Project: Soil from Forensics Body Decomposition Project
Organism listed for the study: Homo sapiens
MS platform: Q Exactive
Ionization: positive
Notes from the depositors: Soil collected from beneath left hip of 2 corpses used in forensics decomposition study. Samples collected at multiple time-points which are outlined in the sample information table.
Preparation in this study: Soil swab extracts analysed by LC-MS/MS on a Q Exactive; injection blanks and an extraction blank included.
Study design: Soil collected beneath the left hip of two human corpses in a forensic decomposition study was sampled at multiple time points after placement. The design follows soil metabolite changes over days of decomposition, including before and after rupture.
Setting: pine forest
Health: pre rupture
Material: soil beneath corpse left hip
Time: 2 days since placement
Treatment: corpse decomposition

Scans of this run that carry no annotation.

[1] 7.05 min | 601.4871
strong (>30%): 213.006 214.986 229.001 247.012 601.485
medium (5-30%): 197.012 198.991 214.007 215.985 230.001 230.980 232.996 248.012 248.990 267.090 281.105 283.083 283.263 297.100
weak (<5%): 198.012 199.991 230.999 231.017 233.997 282.106 299.079 435.277 447.349

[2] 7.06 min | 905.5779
strong (>30%): 905.580
medium (5-30%): 200.237
weak (<5%): 75.875 100.008 201.243 329.251 434.869 477.546 566.847 811.967 873.538

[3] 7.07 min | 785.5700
strong (>30%): 785.575
medium (5-30%): 229.004
weak (<5%): 86.116 200.240 231.001 239.858 278.877 589.857

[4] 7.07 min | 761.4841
strong (>30%): 761.484
weak (<5%): 100.113 101.072 225.045

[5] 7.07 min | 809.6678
strong (>30%): 809.666
weak (<5%): 130.161 200.240 229.005 747.534

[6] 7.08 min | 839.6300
strong (>30%): 839.638
weak (<5%): 89.061 95.868 143.968 501.560 521.315 821.644

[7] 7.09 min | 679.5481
strong (>30%): 679.548
weak (<5%): 678.537

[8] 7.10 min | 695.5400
strong (>30%): 695.542
weak (<5%): 130.160 200.240 309.284 311.298 365.254 455.308 582.772 677.531 678.534 679.550

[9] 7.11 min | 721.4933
strong (>30%): 91.058 105.075 147.120
medium (5-30%): 75.027 77.042 79.022 83.087 93.038 129.111 133.104 165.133 217.198 231.218
weak (<5%): 87.064 95.017 115.095 119.090 148.124 161.137 171.015 200.240 229.004 254.966 548.826 705.589

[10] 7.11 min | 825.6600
strong (>30%): 825.657
weak (<5%): 153.977 200.241 239.004 271.145 360.197 387.774 458.768 593.671

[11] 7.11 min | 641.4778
strong (>30%): 641.478
medium (5-30%): 171.014
weak (<5%): 153.005 155.019 172.016 173.013 213.010 214.989 229.001 232.999 247.016 389.297 408.309 433.300 601.485 602.500

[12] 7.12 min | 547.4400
strong (>30%): 209.048
medium (5-30%): 101.072 130.160 200.238 201.244 210.052 270.319 293.141 461.335 547.432
weak (<5%): 100.105 211.047 294.145 343.230 344.232 478.099

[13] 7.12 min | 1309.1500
strong (>30%): 665.569 666.571
medium (5-30%): 667.573

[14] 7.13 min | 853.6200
strong (>30%): 853.615
weak (<5%): 219.055 231.100 383.344 523.336 556.201 785.590 796.610 835.618

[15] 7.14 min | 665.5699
strong (>30%): 171.014 665.569
medium (5-30%): 153.003 155.019 391.306 643.587
weak (<5%): 172.013 200.238 389.290 392.307 407.301 644.590

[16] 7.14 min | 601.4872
strong (>30%): 213.006 214.985 229.001 247.012 601.485
medium (5-30%): 197.011 198.991 214.007 215.986 230.001 230.980 232.996 248.012 248.989 267.089 281.105 283.084 283.263 299.079
weak (<5%): 198.010 217.001 230.999 231.017 233.996 297.100 311.294 435.278 447.347

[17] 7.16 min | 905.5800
strong (>30%): 905.580
medium (5-30%): 200.237
weak (<5%): 81.072 108.995 133.014 201.241 216.266 275.102 425.243 617.128

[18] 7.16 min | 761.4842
strong (>30%): 761.484

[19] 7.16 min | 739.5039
strong (>30%): 229.001 433.298 434.300
medium (5-30%): 147.120 171.014 197.012 198.994 209.051 213.007 214.986 230.001 230.981 232.996 239.117 247.012 248.995 254.966 267.089 281.105 283.084 297.101 299.080 307.212 325.077 409.178 435.296
weak (<5%): 447.356 579.385

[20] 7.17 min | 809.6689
strong (>30%): 809.666
weak (<5%): 200.239 268.983 747.515

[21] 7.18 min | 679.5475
strong (>30%): 679.548
weak (<5%): 678.535

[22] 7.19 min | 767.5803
strong (>30%): 767.582
medium (5-30%): 229.001
weak (<5%): 197.015 198.994 200.239 213.009 214.989 247.015 320.748 320.782 361.672 404.429 576.930 727.495

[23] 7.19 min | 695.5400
strong (>30%): 695.542
medium (5-30%): 677.532
weak (<5%): 89.061 309.281 365.251 429.288 678.541

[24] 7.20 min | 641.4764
strong (>30%): 641.478
medium (5-30%): 171.014 229.001
weak (<5%): 153.005 155.021 172.016 173.013 197.014 198.993 213.010 214.985 232.999 247.016 267.093 281.108 301.216 389.297 407.306 408.309 433.298 601.487 602.500

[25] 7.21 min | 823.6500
strong (>30%): 823.645
weak (<5%): 91.929 272.009 392.070 395.190 534.241 626.303 705.682

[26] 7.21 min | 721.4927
strong (>30%): 91.058 105.073 147.120
medium (5-30%): 75.027 77.042 79.022 83.087 93.037 129.111 133.106 148.125 161.138 165.133 217.202 231.214 447.353
weak (<5%): 87.064 95.017 115.095 119.090 125.873 130.161 163.173 171.017 200.239 218.203 232.219 254.966

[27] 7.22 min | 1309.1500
strong (>30%): 665.568 666.571
medium (5-30%): 667.571
weak (<5%): 666.467

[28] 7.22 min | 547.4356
strong (>30%): 200.237 209.051
medium (5-30%): 130.160 201.244 210.052 270.317 293.147 343.226 547.433
weak (<5%): 101.072 145.890 211.047 262.707 294.146 300.233 302.073

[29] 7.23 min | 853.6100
strong (>30%): 853.617
weak (<5%): 103.858 173.900 310.811 521.821 630.397 724.659 836.725 837.630

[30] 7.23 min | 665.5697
strong (>30%): 171.014 665.569
medium (5-30%): 153.003 155.019 391.306 643.587
weak (<5%): 172.013 392.308 407.301 644.590

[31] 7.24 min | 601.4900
strong (>30%): 213.006 214.986 229.001 247.012 601.485
medium (5-30%): 197.012 198.991 214.006 215.985 230.001 230.979 232.996 248.012 248.990 267.089 281.105 283.083 283.263 311.295
weak (<5%): 198.012 217.001 230.999 231.018 233.996 282.106 297.101 299.078 447.347

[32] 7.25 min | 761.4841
strong (>30%): 761.483
weak (<5%): 301.065

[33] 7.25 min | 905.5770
strong (>30%): 905.580
medium (5-30%): 200.237
weak (<5%): 201.244 205.003 228.271 322.147 397.186 475.819 601.497 753.662 869.732

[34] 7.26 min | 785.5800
strong (>30%): 785.575
medium (5-30%): 229.004
weak (<5%): 82.019 101.872 136.025 153.972 203.110 230.004 241.755 500.550 591.515

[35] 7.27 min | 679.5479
strong (>30%): 679.548
weak (<5%): 495.273

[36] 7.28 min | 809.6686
strong (>30%): 809.666
weak (<5%): 200.239 229.002 270.318 747.528 765.548

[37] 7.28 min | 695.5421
strong (>30%): 695.542
weak (<5%): 130.160 171.016 200.240 311.299 365.250 677.530 678.533 679.551

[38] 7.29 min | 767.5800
strong (>30%): 767.581
medium (5-30%): 229.005
weak (<5%): 213.009 214.988 247.014 320.780 335.823 344.657 518.063 611.450 712.131

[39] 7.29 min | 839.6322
strong (>30%): 839.638
weak (<5%): 90.978 93.100 119.935 132.108 151.871 215.811 272.092 272.808 300.711 509.356 580.547 667.069 821.636 835.119

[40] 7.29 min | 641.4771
strong (>30%): 641.478
medium (5-30%): 171.014
weak (<5%): 155.021 172.016 173.013 197.015 213.010 214.986 229.001 232.998 247.015 407.307 433.298 601.486 602.497

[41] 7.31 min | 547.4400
strong (>30%): 200.240 201.243 209.048
medium (5-30%): 130.160 158.965 200.221 210.051 270.318 271.322 293.146 343.229 423.228 461.337
weak (<5%): 78.953 90.978 91.058 107.968

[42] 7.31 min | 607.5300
strong (>30%): 607.526
weak (<5%): 75.027 89.061 92.102 97.103 98.895 130.160 207.169 270.318 301.971 347.966 435.843 538.988 593.351

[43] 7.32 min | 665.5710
strong (>30%): 171.014 665.569
medium (5-30%): 153.003 155.019 391.306 643.586 644.589
weak (<5%): 172.014 389.290 392.308 407.300

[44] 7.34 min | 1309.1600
strong (>30%): 665.569 666.571 667.571

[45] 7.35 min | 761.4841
strong (>30%): 761.483
weak (<5%): 100.114 101.072 200.239 299.066

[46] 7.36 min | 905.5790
strong (>30%): 905.580
medium (5-30%): 200.237
weak (<5%): 180.915 189.143 201.243 300.026 419.284

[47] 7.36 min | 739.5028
strong (>30%): 229.001 433.298 434.299
medium (5-30%): 147.120 171.016 197.015 198.994 209.051 213.006 214.986 215.989 230.002 232.996 239.112 247.012 248.995 254.963 255.003 267.090 281.106 283.089 297.105 307.211 325.082 435.297 447.355
weak (<5%): 230.983 299.084

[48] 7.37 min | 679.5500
strong (>30%): 679.548
weak (<5%): 495.273

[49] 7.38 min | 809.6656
strong (>30%): 809.665
weak (<5%): 200.239 546.737 747.530

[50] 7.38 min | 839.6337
strong (>30%): 839.638
weak (<5%): 324.108 387.368 509.355 758.944 771.497 821.644 834.438

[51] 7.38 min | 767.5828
strong (>30%): 767.581
medium (5-30%): 229.005
weak (<5%): 115.949 158.965 199.856 214.988 220.155 233.264 247.014 663.077 727.501 749.557
